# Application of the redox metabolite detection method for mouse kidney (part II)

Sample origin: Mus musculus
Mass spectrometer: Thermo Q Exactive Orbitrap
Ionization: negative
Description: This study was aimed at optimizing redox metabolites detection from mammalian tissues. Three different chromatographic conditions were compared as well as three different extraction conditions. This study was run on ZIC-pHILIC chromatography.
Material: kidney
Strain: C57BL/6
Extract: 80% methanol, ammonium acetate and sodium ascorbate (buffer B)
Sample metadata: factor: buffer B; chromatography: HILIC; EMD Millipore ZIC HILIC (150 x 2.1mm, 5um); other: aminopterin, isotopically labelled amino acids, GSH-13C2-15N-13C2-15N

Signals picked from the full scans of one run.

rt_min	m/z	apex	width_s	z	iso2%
10.69	534.804	8.0e4	11	-	-
10.69	307.994	6.9e4	13	-	-
10.71	261.038	4.7e5	12	1	-
10.71	404.061	4.6e5	10	1	-
10.71	236.903	2.8e5	22	-	-
10.71	146.994	2.2e5	13	-	-
10.71	359.015	1.6e5	11	-	-
10.71	502.037	1.3e5	6	-	-
10.71	727.115	1.3e5	9	-	-
10.71	409.044	1.3e5	11	-	-
10.71	348.026	1.2e5	11	-	-
10.71	437.034	1.0e5	11	-	-
10.71	532.841	9.8e4	13	-	-
10.71	425.040	7.4e4	7	-	-
10.71	352.890	6.7e4	17	-	-
10.72	349.022	3.7e5	10	1	-
10.72	410.955	7.9e4	10	-	-
10.74	312.978	5.1e5	8	-	-
10.74	467.045	2.8e5	12	1	-
10.74	304.992	2.0e5	11	-	-
10.74	434.865	1.7e5	13	-	-
10.74	885.118	1.3e5	13	-	-
10.74	426.915	1.3e5	7	-	-
10.74	381.215	1.1e5	12	-	-
10.74	306.084	1.0e5	9	-	-
10.74	437.115	9.1e4	6	-	-
10.74	232.902	9.1e4	14	-	-
10.74	330.880	9.0e4	18	-	-
10.74	474.034	8.6e4	6	-	-
10.74	321.064	8.0e4	11	-	-
10.74	96.985	7.9e4	9	-	-
10.74	250.145	7.6e4	6	-	-
10.76	274.141	4.0e5	12	1	-
10.76	475.031	1.9e5	11	1	-
10.76	386.098	1.6e5	11	-	-
10.76	314.880	8.1e4	15	-	-
10.76	311.981	6.8e4	11	-	-
10.78	221.060	5.5e5	12	1	-
10.78	328.938	3.2e5	18	-	-
10.78	88.988	2.0e5	11	-	-
10.78	390.955	2.0e5	15	-	-
10.78	314.064	1.9e5	14	-	-
10.78	377.013	1.7e5	11	-	-
10.78	364.066	1.6e5	17	-	-
10.78	315.096	1.3e5	10	-	-
10.78	319.037	1.2e5	8	-	-
10.78	601.140	1.1e5	14	1	-
10.78	382.551	9.3e4	16	-	-
10.78	407.027	9.1e4	18	-	-
10.78	294.366	8.9e4	6	-	-
10.78	224.083	8.5e4	5	-	-
10.78	533.096	8.1e4	9	-	-
10.78	378.016	7.1e4	6	-	-
10.78	394.847	6.6e4	17	-	-
10.80	503.162	4.5e5	16	-	-
10.80	304.983	7.1e4	17	-	-
10.81	135.035	4.5e5	13	-	-
10.81	217.056	3.1e5	15	-	-
10.81	179.047	2.8e5	9	-	-
10.81	505.041	2.4e5	10	-	-
10.81	317.183	2.2e5	13	1	-
10.81	179.063	1.9e5	19	-	-
10.81	161.009	1.7e5	11	-	-
10.81	353.053	1.6e5	10	-	-
10.81	247.130	1.5e5	15	-	-
10.81	261.109	1.2e5	8	-	-
10.81	362.997	1.2e5	17	-	-
10.81	657.157	1.2e5	11	1	-
10.81	99.009	1.2e5	65	-	-
10.81	336.887	1.2e5	24	-	-
10.81	331.163	1.1e5	14	-	-
10.81	372.118	1.1e5	11	-	-
10.81	72.993	9.4e4	26	-	-
10.81	418.975	8.6e4	17	-	-
10.81	297.047	7.9e4	120	-	-
10.81	522.091	7.2e4	9	-	-
10.83	365.054	3.5e5	18	1	-
10.83	245.126	2.4e5	9	-	-
10.83	416.040	8.1e4	13	-	-
10.85	201.038	6.4e5	19	-	-
10.85	135.024	4.2e5	11	-	-
10.85	285.019	4.1e5	15	1	-
10.85	559.180	3.6e5	12	1	-
10.85	497.055	3.0e5	12	1	-
10.85	87.009	2.7e5	35	-	-
10.85	235.014	2.6e5	16	-	-
10.85	392.016	2.6e5	15	-	-
10.85	96.977	2.4e5	17	-	-
10.85	346.948	2.3e5	20	-	-
10.85	182.997	1.9e5	24	-	-
10.85	141.019	1.8e5	17	-	-
10.85	326.974	1.7e5	17	-	-
10.85	306.113	1.6e5	9	-	-
10.85	159.030	1.4e5	28	-	-
10.85	153.986	1.4e5	11	-	-
10.85	252.924	1.4e5	26	-	-
10.85	193.055	1.3e5	15	-	-
10.85	311.169	1.2e5	5	-	-
10.85	504.165	1.1e5	13	-	-
10.85	396.992	1.1e5	14	-	-
10.85	256.236	1.1e5	13	-	-
10.85	401.108	8.3e4	11	-	-
10.85	348.955	7.8e4	6	-	-
10.85	319.115	7.7e4	6	-	-
10.85	415.160	7.4e4	11	-	-
10.85	246.992	7.2e4	4	-	-
10.85	473.170	6.9e4	6	-	-
10.85	310.102	6.7e4	11	-	-
10.87	388.122	6.1e5	14	1	-
10.87	535.037	4.2e5	14	-	-
10.87	351.038	2.5e5	13	1	-
10.87	228.997	2.3e5	18	-	-
10.87	337.126	1.2e5	19	-	-
10.89	303.131	4.9e5	12	1	12
10.89	298.061	3.7e5	13	1	-
10.89	125.024	2.4e5	22	-	-
10.89	212.033	2.2e5	11	-	-
10.89	320.075	1.8e5	14	-	-
10.89	329.022	1.8e5	11	-	-
10.89	157.012	1.1e5	11	-	-
10.89	205.053	1.1e5	13	-	-
10.89	241.217	1.1e5	13	-	-
10.89	507.076	1.1e5	9	-	-
10.89	157.087	1.0e5	504	-	-
10.89	284.023	1.0e5	13	-	-
10.89	374.037	1.0e5	11	-	-
10.89	565.013	9.8e4	13	-	-
10.89	662.991	8.7e4	11	-	-
10.89	133.087	8.6e4	209	-	-
10.89	665.217	8.1e4	6	-	-
10.89	282.033	8.1e4	15	-	-
10.89	323.079	8.0e4	12	-	-
10.89	408.992	7.8e4	11	-	-
10.89	456.993	7.7e4	15	-	-
10.89	224.083	7.6e4	6	-	-
10.89	451.183	7.2e4	9	-	-
10.89	330.871	6.7e4	6	-	-
10.92	299.015	6.6e5	18	1	-
10.92	415.037	5.8e5	15	-	-
10.92	560.142	5.3e5	13	1	6
10.92	367.105	3.9e5	14	1	-
10.92	313.081	3.0e5	13	1	-
10.92	263.475	2.5e5	15	2	-
10.92	263.038	2.3e5	16	-	-
10.92	398.132	1.9e5	10	-	-
10.92	409.100	1.7e5	10	-	-
10.92	245.028	1.2e5	13	-	-
10.92	226.996	9.6e4	14	-	-
10.92	661.076	8.9e4	11	-	-
10.92	287.173	8.9e4	12	-	-
10.92	309.992	8.6e4	15	-	-
10.92	279.085	8.6e4	16	-	-
10.92	536.041	8.2e4	13	-	-
10.92	320.063	7.4e4	13	-	-
10.92	283.107	7.2e4	10	-	-
10.92	119.050	7.0e4	22	-	-
10.92	223.028	6.9e4	6	-	-
10.92	225.062	6.7e4	12	-	-
10.96	359.120	6.6e5	13	1	-
10.96	392.028	4.4e5	12	1	-
10.96	224.033	4.4e5	14	1	-
10.96	319.044	3.4e5	19	-	-
10.96	310.989	2.4e5	17	-	-
10.96	391.032	1.6e5	10	-	-
10.96	273.146	1.2e5	10	-	-
10.96	439.019	1.1e5	10	-	-
10.96	320.997	9.9e4	13	-	-
10.96	314.980	9.7e4	17	-	-
10.96	138.020	9.6e4	37	-	-
10.96	285.049	8.5e4	6	-	-
10.96	229.046	7.3e4	5	-	-
10.96	291.120	7.0e4	6	-	-
10.96	355.011	6.9e4	6	-	-
10.98	272.000	5.7e5	13	1	50
10.98	289.141	2.2e5	14	-	-
10.99	527.957	2.7e5	16	1	-
10.99	279.567	2.5e5	14	2	-
10.99	483.106	2.4e5	19	-	-
10.99	283.030	2.4e5	16	-	-
10.99	88.040	1.7e5	19	-	-
10.99	325.520	1.7e5	10	-	-
10.99	253.086	1.6e5	12	-	-
10.99	114.020	1.6e5	17	-	-
10.99	415.124	1.4e5	9	1	-
10.99	207.114	1.4e5	15	-	-
10.99	685.011	1.2e5	13	1	-
10.99	219.049	1.1e5	19	-	-
10.99	205.160	1.0e5	267	-	-
10.99	388.966	9.4e4	13	-	-
10.99	253.217	9.0e4	14	-	-
10.99	350.042	7.1e4	20	-	-
10.99	193.072	7.1e4	26	-	-
11.03	230.997	4.5e5	16	-	-
11.03	587.031	2.3e5	13	1	-
11.03	251.104	1.8e5	13	1	-
11.03	189.052	1.5e5	15	-	-
11.03	318.150	1.3e5	12	-	-
11.03	652.049	8.8e4	16	-	-
11.03	306.047	8.0e4	10	-	-
11.05	240.547	3.7e5	17	-	-
11.07	286.060	5.0e5	4	-	-
11.07	214.049	4.9e5	9	-	-
11.07	175.025	4.3e5	9	-	-
11.07	145.062	2.9e5	11	-	-
11.07	195.051	1.9e5	9	-	-
11.07	274.105	1.7e5	15	1	-
11.07	256.096	1.7e5	5	-	-
11.07	126.003	1.7e5	9	-	-
11.07	323.029	1.5e5	18	-	-
11.07	484.097	1.4e5	15	1	-
11.07	313.044	1.4e5	18	-	-
11.07	606.075	1.4e5	16	-	-
11.07	662.103	1.3e5	5	1	-
11.07	160.950	1.0e5	15	-	-
11.07	279.053	1.0e5	6	-	-
11.07	221.984	9.8e4	11	-	-
11.07	154.062	9.7e4	19	-	-
11.07	243.966	9.6e4	5	-	-
11.07	72.970	8.4e4	17	-	-
11.07	308.099	8.0e4	5	-	-
11.07	273.038	7.4e4	6	-	-
11.10	460.028	3.4e5	12	-	-
11.10	136.962	1.2e5	22	-	-
11.10	116.983	8.2e4	22	-	-
11.14	177.546	5.7e5	15	2	-
11.14	378.081	4.3e5	11	1	-
11.14	536.069	2.4e5	12	1	-
11.14	94.993	1.2e5	54	-	-
11.14	175.036	1.2e5	15	-	-
11.14	180.066	1.2e5	13	-	-
11.14	719.161	1.1e5	11	-	-
11.14	476.058	9.1e4	13	-	-
11.14	440.028	7.0e4	13	-	-
11.16	332.110	1.8e5	18	1	-
11.17	384.033	4.2e5	13	1	-
11.17	289.115	3.1e5	12	1	-
11.17	118.999	2.8e5	9	-	-
11.17	481.168	1.9e5	14	1	-
11.17	135.037	1.8e5	28	-	-
11.17	455.080	1.6e5	12	-	-
11.17	282.085	1.4e5	12	-	-
11.17	725.113	1.0e5	11	-	-
11.17	357.000	8.9e4	13	-	-
11.17	840.052	7.4e4	15	-	-
11.17	262.963	7.0e4	16	-	-
11.21	96.977	2.1e5	69	-	-
11.21	459.199	2.1e5	11	1	-
11.21	465.151	1.9e5	13	1	-
11.21	241.012	1.5e5	15	-	-
11.21	307.151	1.2e5	24	-	-
11.21	764.056	1.1e5	11	-	-
11.21	163.062	7.7e4	52	-	-
11.25	620.023	2.0e5	13	1	-
11.25	788.144	1.1e5	9	-	-
11.25	337.045	1.1e5	11	-	-
11.25	82.455	8.4e4	15	-	-
11.25	303.083	7.2e4	10	-	-
11.25	298.047	7.1e4	16	-	-
11.26	523.058	4.0e5	13	1	-
11.26	299.065	2.2e5	12	-	-
11.26	269.091	1.1e5	12	-	-
11.26	360.105	9.1e4	9	-	-
11.28	429.088	1.6e5	13	-	-
11.28	272.089	1.6e5	13	-	-
11.28	545.040	9.2e4	12	-	-
11.28	425.105	8.7e4	9	-	-
11.32	481.001	6.3e5	15	-	-
11.32	447.063	6.0e5	13	1	-
11.32	203.104	5.6e5	13	1	-
11.32	289.068	3.5e5	12	-	-
11.32	482.996	3.3e5	13	1	19
11.32	168.521	2.0e5	15	-	-
11.32	199.969	1.1e5	17	-	-
11.32	120.012	8.6e4	13	-	-
11.34	528.181	3.6e5	12	1	9
11.34	469.045	7.1e4	16	-	-
11.35	90.971	5.0e5	26	-	-
11.35	78.959	5.0e5	11	-	-
11.35	306.077	4.5e5	18	-	-
11.35	209.030	4.1e5	32	-	-
11.35	667.150	3.2e5	9	1	10
11.35	212.037	2.9e5	13	2	-
11.35	304.061	2.8e5	13	1	-
11.35	149.009	1.6e5	15	-	-
11.35	239.997	1.4e5	13	-	-
11.35	402.012	9.3e4	14	-	-
11.35	550.162	8.9e4	14	-	-
11.35	240.995	7.4e4	12	-	-
11.35	356.722	6.9e4	15	-	-
11.35	287.089	6.7e4	9	-	-
11.35	233.114	6.7e4	13	-	-
11.37	339.037	3.1e5	19	1	-
11.37	271.057	9.2e4	12	-	-
11.37	332.021	8.4e4	14	-	-
11.37	297.071	7.6e4	12	-	-
11.37	689.133	6.8e4	11	1	-
11.39	368.060	6.6e5	12	1	12
11.39	483.127	3.1e5	13	1	-
11.39	137.041	1.6e5	13	-	-
11.39	242.057	1.3e5	17	-	-
11.39	143.071	1.2e5	135	-	-
11.39	349.054	9.7e4	19	-	-
11.39	295.108	8.4e4	14	-	-
11.41	344.160	5.5e5	14	1	-
11.43	356.388	2.2e5	13	1	-
11.43	241.047	1.4e5	11	-	-
11.43	347.069	1.1e5	12	-	-
11.43	239.140	6.8e4	24	-	-
11.46	241.049	1.1e5	11	-	-
11.46	505.109	7.8e4	13	-	-
11.46	319.037	7.3e4	9	-	-
11.46	279.016	7.2e4	14	-	-
11.46	382.093	6.8e4	12	1	-
11.50	76.970	3.9e5	196	-	-
11.50	304.079	3.0e5	12	1	-
11.50	102.056	2.7e5	17	-	-
11.50	403.113	2.7e5	14	1	-
11.50	407.065	1.7e5	12	-	-
11.50	361.019	1.6e5	22	1	-
11.50	348.105	1.6e5	14	-	-
11.50	285.024	1.5e5	18	-	-
11.50	267.038	1.3e5	16	-	-
11.50	172.025	9.2e4	19	-	-
11.50	279.036	8.2e4	12	-	-
11.50	98.025	7.1e4	137	-	-
11.50	135.045	6.7e4	43	-	-
11.50	551.154	6.7e4	10	-	-
11.52	290.100	6.6e5	12	1	3
11.53	331.070	8.9e4	13	-	-
11.57	189.088	4.5e5	15	-	-
11.57	158.010	1.0e5	17	-	-
11.57	338.067	8.5e4	12	-	-
11.59	267.102	1.1e5	13	-	-
11.59	285.121	8.5e4	14	-	-
11.61	260.125	1.9e5	16	1	-
11.61	353.005	1.8e5	13	1	-
11.61	158.944	1.2e5	20	-	-
11.61	211.969	1.0e5	15	-	-
11.61	203.056	7.4e4	30	-	-
11.61	222.915	7.0e4	10	-	-
11.61	192.920	7.0e4	17	-	-
11.63	236.024	2.0e5	14	-	-
11.63	340.931	8.1e4	13	-	-
11.64	288.950	5.8e5	12	-	-
11.64	210.972	4.0e5	15	-	-
11.64	287.953	1.3e5	13	-	-
11.64	302.065	9.9e4	13	-	-
11.64	209.976	8.6e4	15	-	-
11.64	224.916	7.9e4	15	-	-
11.64	289.949	6.7e4	12	1	-
11.66	321.131	3.8e5	16	1	-
11.68	166.975	6.0e5	17	-	-
11.68	262.953	1.9e5	11	-	-
11.68	270.939	7.8e4	14	-	-
11.70	366.928	7.5e4	11	-	-
11.72	216.981	5.0e5	20	-	-
11.72	78.959	4.1e5	13	-	-
11.72	244.952	2.3e5	11	-	-
11.72	204.015	7.0e4	26	-	-
11.73	322.930	1.0e5	10	-	-
11.75	336.058	4.9e5	13	1	-
11.75	261.073	3.9e5	14	1	-
11.75	588.076	3.3e5	13	1	6
11.75	313.004	1.3e5	47	1	-
11.79	168.964	2.8e5	20	-	-
11.79	731.099	2.0e5	15	1	-
11.79	204.999	1.6e5	20	-	-
11.79	655.111	1.3e5	15	-	-
11.79	184.958	1.0e5	20	-	-
11.79	293.534	9.6e4	14	-	-
11.79	753.085	8.1e4	17	-	-
11.81	633.129	6.2e5	15	1	11
11.81	273.002	4.3e5	12	1	-
11.81	259.013	7.8e4	21	-	-
11.82	247.057	4.8e5	13	1	-
11.82	709.116	4.7e5	15	1	18
11.82	306.067	3.2e5	12	2	-
11.82	138.971	2.6e5	15	-	-
11.82	667.067	2.3e5	16	1	-
11.82	275.017	1.7e5	15	-	-
11.82	333.029	1.3e5	15	-	-
11.82	229.047	1.1e5	13	-	-
11.82	339.027	1.0e5	16	-	-
11.82	152.535	7.3e4	9	-	-
11.84	649.099	1.1e5	14	-	-
11.86	171.007	6.6e5	9	-	-
11.86	318.096	6.2e5	4	1	-
11.86	133.014	6.2e5	43	-	-
11.86	346.056	5.9e5	5	1	-
11.86	362.052	4.3e5	5	-	-
11.86	115.076	4.3e5	55	-	-
11.86	286.060	2.9e5	3	-	-
11.86	356.099	2.2e5	5	-	-
11.86	214.049	1.8e5	9	-	-
11.86	138.942	1.6e5	13	-	-
11.86	347.040	1.6e5	7	-	-
11.86	665.217	1.4e5	15	-	-
11.86	145.062	1.2e5	11	-	-
11.86	323.029	1.2e5	4	-	-
11.86	134.916	1.1e5	13	-	-
